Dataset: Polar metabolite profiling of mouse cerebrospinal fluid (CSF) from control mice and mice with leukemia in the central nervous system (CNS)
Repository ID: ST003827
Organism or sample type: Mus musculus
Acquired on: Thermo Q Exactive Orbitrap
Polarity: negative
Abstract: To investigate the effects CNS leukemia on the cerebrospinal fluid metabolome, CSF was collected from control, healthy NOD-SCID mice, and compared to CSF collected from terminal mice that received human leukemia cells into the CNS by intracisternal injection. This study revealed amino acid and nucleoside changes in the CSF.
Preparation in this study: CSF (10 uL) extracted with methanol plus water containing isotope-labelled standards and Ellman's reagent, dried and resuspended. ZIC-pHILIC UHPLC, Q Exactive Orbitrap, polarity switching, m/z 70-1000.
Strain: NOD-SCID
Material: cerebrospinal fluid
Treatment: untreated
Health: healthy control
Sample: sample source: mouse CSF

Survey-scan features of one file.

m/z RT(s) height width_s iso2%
353.019 514 2.7e6 6 -
394.009 514 2.1e6 11 -
418.996 514 2.1e6 9 -
343.052 514 2.0e6 3 -
325.024 514 1.8e6 9 -
315.094 514 1.6e6 11 -
331.088 514 1.3e6 6 -
249.026 514 1.1e6 5 -
374.113 514 8.4e5 5 -
355.069 514 7.3e5 5 -
315.036 514 7.2e5 14 -
345.068 514 7.0e5 5 -
318.084 514 5.9e5 5 -
315.057 514 5.8e5 6 -
295.013 515 5.0e6 7 -
515.035 515 4.0e6 13 -
431.051 515 3.1e6 7 -
371.010 515 1.2e6 6 -
215.068 515 1.5e6 8 -
338.078 515 1.5e6 11 -
391.001 515 1.1e6 11 -
202.072 515 1.0e6 8 -
475.076 515 8.8e5 8 -
253.047 515 8.4e5 6 -
287.041 515 8.2e5 5 -
275.054 515 7.8e5 10 -
230.067 515 7.3e5 5 -
238.049 515 6.2e5 5 -
312.072 515 6.0e5 3 -
334.078 515 5.8e5 5 -
321.046 517 5.2e6 17 -
155.012 517 4.8e6 13 -
163.035 517 3.1e6 14 -
197.808 517 2.0e6 6 -
503.071 517 1.5e6 8 -
219.051 517 1.4e6 13 -
250.057 517 1.1e6 5 -
351.003 517 1.1e6 15 -
302.052 517 1.1e6 5 -
301.078 517 1.0e6 7 -
531.066 517 8.4e5 11 -
331.077 517 8.1e5 10 -
135.246 517 7.3e5 8 -
327.037 517 6.8e5 5 -
364.059 517 6.8e5 5 -
350.054 517 6.4e5 13 -
273.062 517 6.4e5 5 -
322.078 517 6.1e5 5 -
269.030 517 6.0e5 5 -
325.067 517 5.8e5 5 -
306.083 517 5.1e5 5 -
324.066 518 1.3e6 14 -
262.057 519 1.7e6 10 -
325.059 519 1.5e6 8 -
351.093 519 1.5e6 14 -
286.057 519 1.0e6 7 -
189.041 519 1.0e6 6 -
387.057 519 9.0e5 10 -
257.031 519 8.8e5 8 -
275.013 519 8.7e5 5 -
276.073 519 7.4e5 5 -
381.079 519 6.0e5 5 -
307.067 520 2.3e6 29 -
249.042 520 1.7e6 5 -
347.062 520 1.2e6 14 -
229.036 520 9.0e5 11 -
371.019 520 6.3e5 6 -
134.989 520 2.6e6 10 -
279.069 520 2.0e6 3 -
118.015 520 1.8e6 8 -
218.032 520 1.7e6 8 -
277.038 520 1.4e6 5 -
326.073 520 1.2e6 5 -
261.073 520 1.1e6 8 -
377.073 520 1.0e6 8 -
226.018 520 9.7e5 5 -
232.046 520 9.6e5 8 -
249.062 520 9.1e5 10 -
322.048 520 8.1e5 24 -
401.073 520 7.0e5 5 -
236.078 520 6.8e5 6 -
376.050 520 6.2e5 6 -
276.041 520 6.1e5 3 -
532.998 520 5.9e5 5 -
343.089 520 5.8e5 6 -
304.048 520 4.9e5 5 -
88.988 522 4.4e6 17 -
311.062 522 4.0e6 8 -
279.037 522 2.2e6 13 -
169.992 522 1.2e6 8 -
354.068 522 1.2e6 8 -
467.085 522 1.1e6 8 -
320.063 522 1.1e6 10 -
391.069 522 1.1e6 5 -
192.052 522 1.0e6 6 -
376.061 522 1.0e6 8 -
305.016 522 9.0e5 13 -
307.034 522 8.8e5 5 -
514.051 522 7.9e5 6 -
171.030 522 7.4e5 6 -
433.099 522 7.4e5 13 -
286.003 522 6.2e5 5 -
348.056 522 6.0e5 5 -
352.078 522 5.8e5 8 -
467.102 522 5.7e5 5 -
354.057 522 5.7e5 3 -
244.046 522 5.2e5 6 -
542.044 522 4.7e5 6 -
224.941 523 4.6e6 10 -
423.024 523 4.4e5 8 -
316.068 523 5.0e6 8 -
160.025 523 4.1e6 19 -
309.082 523 3.1e6 10 -
409.080 523 2.4e6 7 -
334.058 523 2.1e6 8 -
469.030 523 1.7e6 6 -
157.009 523 1.6e6 10 -
495.080 523 1.3e6 13 -
497.024 523 1.1e6 6 -
353.090 523 1.0e6 5 -
255.028 523 7.7e5 6 -
388.058 523 7.1e5 3 -
493.100 523 7.0e5 6 -
407.084 523 6.6e5 8 -
364.070 523 6.6e5 8 -
289.056 523 6.5e5 5 -
449.094 523 6.5e5 6 -
425.075 523 6.3e5 5 -
318.083 523 6.2e5 5 -
378.049 523 5.7e5 6 -
437.106 523 5.6e5 6 -
352.056 523 5.6e5 6 -
463.090 523 5.0e5 6 -
487.095 523 4.9e5 8 -
261.026 523 4.8e5 3 -
378.085 523 4.8e5 5 -
466.088 523 4.5e5 5 -
375.999 524 2.3e6 9 -
362.054 524 2.3e6 11 -
288.041 524 2.2e6 6 -
453.106 524 7.9e5 6 -
351.074 525 4.9e6 8 -
88.040 525 4.9e6 14 -
378.073 525 4.1e6 7 -
316.036 525 2.4e6 6 -
423.096 525 2.4e6 6 -
479.085 525 2.2e6 5 -
144.007 525 2.1e6 10 -
193.035 525 2.1e6 8 -
350.079 525 2.0e6 6 -
331.068 525 1.7e6 11 -
465.070 525 1.4e6 8 -
361.058 525 1.1e6 6 -
289.029 525 1.1e6 5 -
491.086 525 9.7e5 5 -
449.075 525 8.8e5 5 -
408.084 525 8.6e5 5 -
339.058 525 8.4e5 5 -
369.047 525 8.3e5 11 -
434.076 525 8.1e5 6 -
329.052 525 6.7e5 14 -
377.054 525 6.5e5 5 -
304.038 525 6.5e5 5 -
347.043 525 6.4e5 6 -
494.084 525 6.4e5 5 -
360.038 525 6.3e5 5 -
274.056 525 6.3e5 5 -
226.018 525 5.7e5 5 -
429.049 525 5.7e5 5 -
389.054 526 2.0e6 7 -
427.074 526 4.1e6 8 -
145.001 526 2.6e6 8 -
319.068 526 2.1e6 13 -
255.015 526 1.7e6 8 -
145.052 526 1.5e6 6 -
185.013 526 1.3e6 6 -
253.057 526 1.0e6 11 -
485.079 526 9.4e5 13 -
145.255 526 9.3e5 13 -
392.064 526 8.2e5 8 -
373.078 526 7.8e5 3 -
271.046 526 7.2e5 5 -
410.083 526 6.9e5 6 -
497.097 526 6.5e5 10 -
421.080 526 6.5e5 5 -
394.081 526 6.3e5 5 -
381.050 526 6.0e5 5 -
422.099 526 5.7e5 6 -
481.101 526 5.5e5 11 -
290.069 526 5.4e5 5 -
378.998 526 5.2e5 5 -
330.059 526 5.1e5 3 -
344.043 526 4.8e5 5 -
306.083 526 4.4e5 5 -
434.063 528 1.8e6 8 -
345.028 528 3.7e6 10 -
333.064 528 2.3e6 12 -
155.000 528 2.3e6 6 -
390.049 528 1.3e6 8 -
419.064 528 8.9e5 10 -
